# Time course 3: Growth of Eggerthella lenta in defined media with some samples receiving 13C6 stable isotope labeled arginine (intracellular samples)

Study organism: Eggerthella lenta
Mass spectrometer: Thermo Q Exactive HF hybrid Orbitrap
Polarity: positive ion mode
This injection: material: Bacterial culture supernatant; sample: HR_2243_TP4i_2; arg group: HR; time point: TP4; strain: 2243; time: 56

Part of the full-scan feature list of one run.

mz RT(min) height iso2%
214.1496 8.20 2.6e5 -
88.0758 8.20 1.9e5 -
146.0273 8.20 1.9e5 -
214.1157 8.20 1.5e5 -
214.0604 8.20 1.3e5 -
163.0538 8.20 1.3e5 -
217.1189 8.20 8.8e4 -
77.0374 8.20 8.5e4 -
119.0857 8.20 6.3e4 -
170.1290 8.20 5.3e4 -
204.0861 8.20 4.4e4 -
115.0868 8.20 7.5e5 -
180.1247 8.20 7.2e5 -
164.0296 8.20 4.8e5 -
84.0445 8.20 4.4e5 -
434.0839 8.20 2.9e5 38
121.0627 8.20 2.8e5 -
112.0870 8.20 2.4e5 -
293.0436 8.20 2.4e5 -
315.0253 8.20 2.2e5 -
175.1079 8.20 2.2e5 -
411.0937 8.20 1.7e5 -
114.0664 8.20 1.7e5 -
249.0172 8.20 1.5e5 -
333.1489 8.20 1.3e5 -
202.1063 8.20 1.3e5 -
204.9909 8.20 1.2e5 -
216.0810 8.20 1.2e5 -
158.0214 8.20 1.2e5 -
433.0758 8.20 8.4e4 -
585.0798 8.20 6.0e4 -
95.0605 8.20 5.3e4 -
607.0614 8.20 5.3e4 -
304.9577 8.20 5.2e4 -
132.0657 8.20 5.0e4 -
304.0360 8.20 4.8e4 -
196.1591 8.22 1.9e5 -
176.1034 8.22 1.7e5 -
156.0770 8.22 1.3e5 -
456.0660 8.22 1.1e5 -
305.0701 8.22 9.0e4 -
419.3163 8.22 7.9e4 -
159.1211 8.22 6.1e4 -
78.0422 8.22 5.0e4 -
196.1178 8.22 5.0e4 -
584.3578 8.22 4.6e4 -
173.0922 8.23 2.8e5 -
209.1344 8.23 1.7e5 -
205.0890 8.23 1.3e5 -
203.1142 8.23 1.1e5 -
210.1383 8.23 9.7e4 -
159.0766 8.23 6.6e4 -
118.0689 8.23 4.9e4 -
114.0915 8.24 3.2e5 -
175.1192 8.24 1.9e5 -
214.1192 8.24 1.3e5 -
133.0973 8.24 1.1e5 -
184.0721 8.24 9.8e4 -
198.0849 8.24 9.7e4 -
182.0817 8.24 8.1e4 -
181.1389 8.24 7.3e4 -
293.9442 8.24 7.1e4 -
391.0207 8.24 5.6e4 -
271.9621 8.24 4.3e4 -
60.0446 8.25 2.7e5 -
122.0813 8.25 2.3e5 -
88.0758 8.25 2.1e5 -
129.0660 8.25 1.5e5 -
197.1681 8.25 8.8e4 -
209.9619 8.25 4.9e4 -
128.1071 8.25 4.7e4 -
87.0918 8.26 5.6e5 -
219.9911 8.26 1.3e5 -
238.1238 8.27 3.9e5 -
75.0999 8.27 2.1e5 -
214.0500 8.27 7.7e4 -
148.0428 8.27 5.0e4 -
263.9546 8.27 4.5e4 -
161.0923 8.28 3.8e5 -
241.9723 8.28 1.0e5 -
78.0422 8.28 4.9e4 -
107.9668 8.28 4.6e4 -
98.0713 8.28 4.5e4 -
162.0956 8.29 3.0e5 -
107.0704 8.29 1.1e5 -
195.1229 8.29 4.9e4 -
158.0196 8.29 4.9e4 -
140.1434 8.30 1.1e5 -
215.0807 8.30 8.4e4 -
158.1672 8.30 5.5e4 -
250.1778 8.30 5.0e4 -
87.0918 8.31 6.4e5 -
216.0810 8.31 1.1e5 -
197.1685 8.31 8.2e4 -
198.1959 8.31 6.0e4 -
196.1524 8.31 5.1e4 -
195.1227 8.31 4.3e4 -
120.1035 8.32 5.1e5 -
214.1453 8.32 2.8e5 -
198.1769 8.32 2.4e5 -
161.1286 8.32 1.7e5 -
196.2217 8.32 6.0e4 -
233.1066 8.32 6.0e4 -
76.0394 8.33 4.1e5 -
223.1500 8.33 3.7e5 -
222.1460 8.33 1.6e5 -
197.9466 8.33 9.0e4 -
163.0981 8.34 6.2e5 -
202.1065 8.34 6.1e5 -
121.0875 8.34 2.8e5 -
181.1217 8.34 2.1e5 -
224.0887 8.34 1.6e5 -
157.0974 8.34 1.2e5 -
251.1814 8.34 9.1e4 -
158.0812 8.34 8.2e4 -
161.1106 8.34 7.9e4 -
178.1182 8.34 5.6e4 -
119.1001 8.34 5.1e4 -
248.1328 8.35 4.4e4 -
247.1289 8.36 1.1e5 -
92.0370 8.37 1.6e5 -
77.0389 8.38 7.6e5 -
214.1124 8.38 1.8e5 -
214.1156 8.38 9.6e4 -
74.0985 8.38 9.3e4 -
132.1046 8.38 6.0e4 -
196.1531 8.38 5.2e4 -
214.1300 8.38 5.0e4 -
365.1061 8.38 4.5e4 -
196.1805 8.39 1.5e5 -
228.1968 8.39 1.4e5 -
60.0446 8.40 3.4e5 -
223.9882 8.40 8.6e4 -
217.0981 8.40 7.1e4 -
95.0493 8.41 2.5e5 -
214.1443 8.41 2.3e5 -
192.1383 8.41 1.7e5 -
197.1679 8.41 8.5e4 -
215.0775 8.41 4.5e4 -
118.0885 8.41 4.5e4 -
90.9767 8.41 4.4e4 -
342.0994 8.42 3.3e5 -
239.1450 8.42 2.4e5 -
198.1769 8.42 2.3e5 -
494.8126 8.42 2.2e5 -
214.9722 8.42 1.6e5 -
213.2121 8.42 1.5e5 -
343.1030 8.42 1.3e5 -
140.9959 8.42 7.6e4 -
327.0319 8.42 6.6e4 -
453.7865 8.42 5.2e4 -
492.8173 8.42 4.4e4 -
87.0918 8.43 5.3e5 -
341.0960 8.43 3.0e5 -
214.1504 8.43 2.2e5 -
470.8127 8.43 4.9e4 -
214.0293 8.44 2.2e5 -
132.1046 8.44 5.6e4 -
119.0856 8.44 5.6e4 -
200.0744 8.44 5.5e4 -
219.0482 8.44 5.2e4 -
214.0568 8.45 8.5e4 -
198.1958 8.46 5.9e4 -
303.8843 8.47 4.5e4 -
196.2217 8.48 5.5e4 -
77.0389 8.50 7.2e5 -
60.0446 8.50 3.5e5 -
198.1769 8.50 2.5e5 -
166.0535 8.51 6.2e5 6
74.0984 8.51 7.8e4 -
188.0351 8.52 7.3e4 -
231.1300 8.52 5.7e4 -
214.2043 8.52 4.8e4 -
224.1454 8.53 5.0e5 -
214.1263 8.53 1.2e5 -
214.1154 8.53 1.1e5 -
252.1984 8.53 9.7e4 -
196.1561 8.53 8.8e4 -
214.0497 8.53 8.3e4 -
214.0457 8.53 5.7e4 -
101.0711 8.54 1.9e5 -
191.0409 8.54 1.7e5 -
192.0438 8.54 9.8e4 -
242.0230 8.54 9.2e4 -
197.1682 8.54 8.6e4 -
152.0934 8.54 5.1e4 -
151.0480 8.54 5.0e4 -
138.9955 8.54 4.9e4 -
149.0771 8.54 4.9e4 -
190.1231 8.54 4.6e4 -
77.0389 8.55 7.6e5 -
90.0551 8.55 4.4e5 -
214.0634 8.55 1.5e5 -
243.0256 8.55 8.3e4 -
231.1030 8.55 7.7e4 -
143.9592 8.55 6.2e4 -
87.0918 8.56 5.7e5 -
213.2074 8.56 1.2e5 -
214.9776 8.56 1.2e5 -
196.1191 8.56 7.0e4 -
214.1394 8.56 5.4e4 -
343.2124 8.56 5.0e4 -
169.0586 8.58 6.3e5 -
251.1754 8.58 3.8e5 -
170.0620 8.58 3.3e5 -
208.1566 8.58 1.5e5 -
124.0871 8.58 1.2e5 -
203.1031 8.58 6.3e4 -
214.0707 8.59 4.4e5 -
180.1247 8.59 3.7e5 -
265.0123 8.59 3.7e5 -
258.1106 8.59 2.8e5 -
214.1122 8.59 2.8e5 -
121.0875 8.59 2.0e5 -
133.0973 8.59 2.0e5 -
286.9939 8.59 1.9e5 -
196.1798 8.59 1.7e5 -
264.0048 8.59 1.1e5 -
217.1544 8.59 9.5e4 -
87.0999 8.59 9.5e4 -
238.1241 8.59 9.3e4 -
268.1405 8.59 9.2e4 -
196.1523 8.59 8.5e4 -
185.0330 8.59 8.5e4 -
372.0552 8.59 7.8e4 -
200.9964 8.59 6.7e4 -
209.1345 8.59 6.3e4 -
279.9282 8.59 6.1e4 -
257.9468 8.59 5.8e4 -
139.0503 8.59 5.4e4 -
191.1220 8.59 4.8e4 -
70.0289 8.59 4.8e4 -
198.1238 8.59 4.7e4 -
128.0320 8.60 6.9e5 -
159.0766 8.60 5.6e5 -
175.1192 8.60 3.5e5 -
156.0770 8.60 2.9e5 -
346.0098 8.60 1.9e5 -
369.0469 8.60 1.5e5 -
190.1191 8.60 1.3e5 -
83.0605 8.60 1.3e5 -
370.0544 8.60 1.2e5 -
384.0358 8.60 1.1e5 -
223.0757 8.60 9.8e4 -
385.0391 8.60 8.0e4 -
391.0289 8.60 7.6e4 -
319.1324 8.60 7.1e4 -
392.0368 8.60 6.9e4 -
107.0470 8.60 6.8e4 -
235.0019 8.60 4.9e4 -
451.0529 8.60 4.8e4 -
267.0123 8.60 4.7e4 -
284.1932 8.62 3.3e5 -
283.1895 8.62 2.1e5 -
239.1801 8.62 1.7e5 -
122.0813 8.62 1.5e5 -
279.1766 8.62 9.2e4 -
251.1821 8.62 8.3e4 -
196.2222 8.62 5.3e4 -
414.0185 8.62 4.4e4 -
205.0890 8.62 4.4e4 -
214.0672 8.63 2.3e5 -
305.2288 8.63 1.2e5 -
240.1828 8.63 6.7e4 -
277.0385 8.63 4.9e4 -
209.0923 8.63 4.5e4 -
150.0140 8.64 2.4e5 -
205.9748 8.64 1.5e5 -
214.0638 8.64 1.0e5 -
267.2027 8.64 8.7e4 -
313.1438 8.64 6.5e4 -
89.0598 8.64 6.1e4 -
159.0268 8.64 5.4e4 -
250.1778 8.64 4.7e4 -
204.9668 8.64 4.5e4 -
87.0918 8.66 5.5e5 -
90.0551 8.66 4.5e5 -
227.9569 8.66 1.0e5 -
125.0712 8.66 9.8e4 -
197.1685 8.66 8.6e4 -
142.9482 8.66 7.5e4 -
214.1376 8.66 6.8e4 -
231.1030 8.66 6.8e4 -
119.0856 8.66 6.6e4 -
158.0196 8.66 5.1e4 -
128.1071 8.66 4.7e4 -
195.1233 8.66 4.6e4 -
214.1191 8.67 1.2e5 -
214.0563 8.67 1.1e5 -
216.0811 8.67 1.1e5 -
214.0514 8.67 9.2e4 -
214.1304 8.67 7.0e4 -
196.2189 8.67 6.2e4 -
157.0838 8.67 4.7e4 -
139.0504 8.69 4.8e4 -
198.1769 8.69 2.4e5 -
260.1874 8.69 1.9e5 -
243.0061 8.69 6.7e4 -
244.0096 8.69 4.5e4 -
77.0390 8.70 7.4e5 -
171.0459 8.70 5.2e5 -
240.1757 8.70 3.8e5 -
214.1467 8.70 3.5e5 -
75.0999 8.70 2.2e5 -
180.1245 8.70 2.0e5 -
192.0243 8.70 2.0e5 -
105.0449 8.70 1.8e5 -
193.0279 8.70 1.4e5 -
371.0151 8.70 1.1e5 -
208.1566 8.70 9.1e4 -
134.0813 8.70 4.3e4 -
158.1177 8.71 6.4e5 -
170.0427 8.71 6.3e5 -
350.0367 8.71 2.7e5 27
156.0770 8.71 1.9e5 -
153.0776 8.71 1.9e5 -
214.1156 8.71 1.6e5 -
349.0336 8.71 1.5e5 -
372.0186 8.71 1.3e5 -
85.0285 8.71 9.2e4 -
152.0475 8.71 7.2e4 -
213.9760 8.71 4.8e4 -
182.1905 8.71 4.8e4 -
132.0548 8.71 4.4e4 -
606.3705 8.71 4.3e4 -
305.2289 8.72 3.6e5 -
198.0851 8.72 3.5e5 -
95.0493 8.72 3.0e5 -
258.1715 8.72 1.4e5 -
241.1729 8.72 8.1e4 -
231.1302 8.72 7.1e4 -
220.1705 8.72 5.0e4 -
215.0347 8.72 4.5e4 -
196.1806 8.73 1.7e5 -
237.1602 8.73 1.3e5 -
217.0973 8.73 7.1e4 -
562.3443 8.75 5.3e4 -
232.1139 8.76 8.2e4 -
166.0937 8.77 6.5e5 -
183.1241 8.77 6.4e5 -
147.0862 8.77 4.6e5 -
163.1095 8.77 3.5e5 -
364.2362 8.77 2.6e5 -
146.0827 8.77 2.3e5 -
102.0929 8.77 1.9e5 -
178.1034 8.77 1.8e5 -
116.0811 8.77 1.5e5 -
103.0769 8.77 1.5e5 -
365.2438 8.77 1.2e5 -
89.0702 8.77 1.0e5 -
136.0985 8.77 9.5e4 -
76.0305 8.77 8.9e4 -
170.0274 8.77 8.3e4 -
192.1021 8.77 7.9e4 -
200.0744 8.77 6.4e4 -
77.0389 8.77 7.5e5 -
114.0745 8.77 5.0e5 -
356.2160 8.77 4.3e5 -
113.0711 8.77 3.9e5 -
70.0653 8.77 3.9e5 -
166.0976 8.77 3.6e5 -
181.4309 8.77 3.6e5 -
134.1111 8.77 3.3e5 -
90.0736 8.77 3.1e5 -
360.2291 8.77 2.3e5 -
180.4342 8.77 1.6e5 -
114.0551 8.77 1.5e5 -
165.6951 8.77 1.5e5 -
133.0973 8.77 1.3e5 -
164.5014 8.77 1.2e5 -
90.8099 8.77 1.0e5 -
90.8084 8.77 1.0e5 -
90.5591 8.77 1.0e5 -
76.0946 8.77 1.0e5 -
90.5575 8.77 9.4e4 -
136.1224 8.77 9.0e4 -
137.1108 8.77 7.6e4 -
133.0319 8.77 7.0e4 -
281.0408 8.77 6.4e4 -
214.0318 8.78 3.6e5 -
142.0040 8.78 1.9e5 -
119.1002 8.78 1.9e5 -
181.8065 8.78 1.4e5 -
170.0966 8.78 1.1e5 -
182.8150 8.79 2.9e5 -
181.4352 8.79 2.7e5 -
213.2130 8.79 1.7e5 -
167.1545 8.79 8.0e4 -
73.0761 8.80 7.8e4 -
596.2655 8.80 6.8e4 -
78.0423 8.80 6.5e4 -
214.2101 8.80 5.3e4 -
214.1304 8.81 7.7e4 -
116.1070 8.81 5.1e4 -
215.1755 8.82 1.3e5 -
258.1717 8.82 1.1e5 -
239.1261 8.82 1.0e5 -
196.1549 8.82 9.2e4 -
211.1858 8.82 7.5e4 -
98.0713 8.82 5.4e4 -
